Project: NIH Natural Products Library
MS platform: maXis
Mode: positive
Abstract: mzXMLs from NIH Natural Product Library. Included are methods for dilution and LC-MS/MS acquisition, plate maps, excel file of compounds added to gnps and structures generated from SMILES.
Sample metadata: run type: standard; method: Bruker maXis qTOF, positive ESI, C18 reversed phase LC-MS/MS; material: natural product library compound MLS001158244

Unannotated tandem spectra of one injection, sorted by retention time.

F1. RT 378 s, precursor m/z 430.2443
125.092:114 140.972:114 179.100:117 311.291:999 312.299:189 313.296:142 324.304:105 324.334:128 390.175:111 427.260:114

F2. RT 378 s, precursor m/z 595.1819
111.042:574 112.048:540 155.067:675 156.077:540 184.106:520 200.102:547 243.121:817 331.170:560 509.267:938 510.272:999

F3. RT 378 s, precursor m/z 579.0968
116.952:91 135.006:98 257.303:119 301.139:999 302.143:165 319.100:109 321.197:93 333.145:100 436.970:98 532.333:96

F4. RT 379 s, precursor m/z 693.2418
107.106:606 206.054:727 228.953:757 301.143:999 302.143:696 311.298:757 321.201:621 362.034:696 401.260:727 689.493:696

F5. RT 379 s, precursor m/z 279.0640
95.090:77 96.009:78 121.027:239 146.940:85 148.093:94 149.023:999 150.045:98 151.888:89 197.108:85 220.120:84

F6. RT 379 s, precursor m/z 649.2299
255.171:813 261.154:999 311.115:914 366.135:796 369.238:728 449.321:728 539.040:779 612.349:881 642.392:847 647.320:796

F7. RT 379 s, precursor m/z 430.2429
155.061:287 185.146:320 235.944:294 310.947:281 311.292:999 312.288:568 315.731:281 324.328:372 411.209:294 427.190:281

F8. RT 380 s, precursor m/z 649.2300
221.167:661 226.991:722 231.887:691 251.181:661 288.124:861 371.162:999 375.098:676 391.202:891 405.274:722 481.260:661

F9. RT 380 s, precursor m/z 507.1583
141.058:532 171.060:607 172.067:672 229.997:513 259.116:504 306.980:541 361.815:504 381.187:700 421.210:905 505.319:999

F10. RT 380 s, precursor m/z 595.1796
124.892:706 140.079:999 158.092:965 162.880:741 297.239:844 316.723:775 332.177:706 483.545:793 509.278:896 548.630:723

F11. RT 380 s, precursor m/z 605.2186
177.108:882 236.217:766 301.145:783 349.206:850 363.862:766 365.173:999 415.462:783 462.842:816 549.923:866 601.660:966

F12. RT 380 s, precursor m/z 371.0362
125.103:922 137.112:711 142.166:807 155.111:922 171.019:807 200.132:883 255.149:672 324.309:691 324.337:999 328.177:787

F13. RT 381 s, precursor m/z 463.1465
111.045:767 164.115:709 170.086:883 179.145:680 184.108:623 199.091:999 287.010:695 325.047:623 377.190:666 396.079:637

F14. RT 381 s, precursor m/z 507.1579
106.038:417 127.036:999 142.059:450 155.066:549 156.076:556 189.036:370 259.108:457 260.888:390 381.192:463 421.219:933

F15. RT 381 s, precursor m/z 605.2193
129.983:296 140.078:320 230.999:344 315.195:999 316.200:519 484.354:304 489.185:328 517.143:336 596.306:296 602.358:304

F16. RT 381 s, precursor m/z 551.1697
98.032:534 149.063:545 242.095:511 273.127:556 287.146:726 301.198:568 303.137:522 313.215:500 403.165:500 465.247:999

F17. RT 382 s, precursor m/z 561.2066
133.089:735 155.113:680 303.308:680 315.195:611 343.926:666 371.163:638 393.208:999 395.394:708 466.046:721 542.470:652

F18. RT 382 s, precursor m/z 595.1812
155.069:268 178.010:238 193.016:187 199.095:268 301.137:999 302.144:374 319.164:196 371.156:191 591.718:208 593.021:204

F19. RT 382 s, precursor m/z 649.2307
187.109:964 226.952:896 241.176:861 315.088:741 316.188:689 357.159:999 365.176:689 379.233:844 471.113:706 628.151:723

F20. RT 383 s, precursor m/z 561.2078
149.022:785 164.000:785 215.105:910 294.213:964 295.170:999 295.218:838 348.931:945 371.144:803 415.754:856 453.407:964

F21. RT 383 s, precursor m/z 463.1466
141.032:736 196.019:749 219.063:736 292.029:736 337.162:929 365.154:819 405.227:999 419.186:749 420.194:888 437.187:819

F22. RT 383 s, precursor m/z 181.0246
103.067:175 107.049:999 107.868:67 108.054:119 121.036:140 121.062:179

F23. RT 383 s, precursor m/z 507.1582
142.055:671 155.063:999 171.063:756 245.074:671 261.931:714 312.191:771 371.161:714 399.131:828 469.331:685 505.333:913

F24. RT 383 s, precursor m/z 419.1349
133.936:999 141.072:603 171.066:745 179.108:619 221.054:603 243.177:619 286.114:761 290.226:809 319.189:888 327.009:619

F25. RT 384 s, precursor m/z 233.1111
129.829:280 133.103:285 159.079:458 159.115:452 161.096:297 162.109:339 173.087:297 202.130:357 203.137:333 217.161:999

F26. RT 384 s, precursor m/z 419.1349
185.108:870 191.114:851 242.077:759 261.136:592 288.206:999 293.146:796 333.204:870 361.267:592 366.156:611 366.209:722

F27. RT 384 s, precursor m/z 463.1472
135.000:633 145.101:535 194.957:577 246.095:661 267.328:619 337.162:999 343.388:549 357.147:633 362.232:661 396.092:675

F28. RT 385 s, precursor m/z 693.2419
107.967:582 227.138:552 245.056:582 254.962:626 263.938:552 282.929:626 302.250:641 371.158:999 515.363:611 525.296:671

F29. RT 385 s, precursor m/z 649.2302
219.117:964 335.745:750 365.249:999 371.042:857 452.014:892 468.749:981 502.083:874 580.237:767 594.408:945 627.584:785

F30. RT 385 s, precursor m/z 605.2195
275.912:784 303.239:707 330.894:707 403.837:753 413.210:830 430.207:999 520.232:983 520.494:737 556.908:768 561.238:707
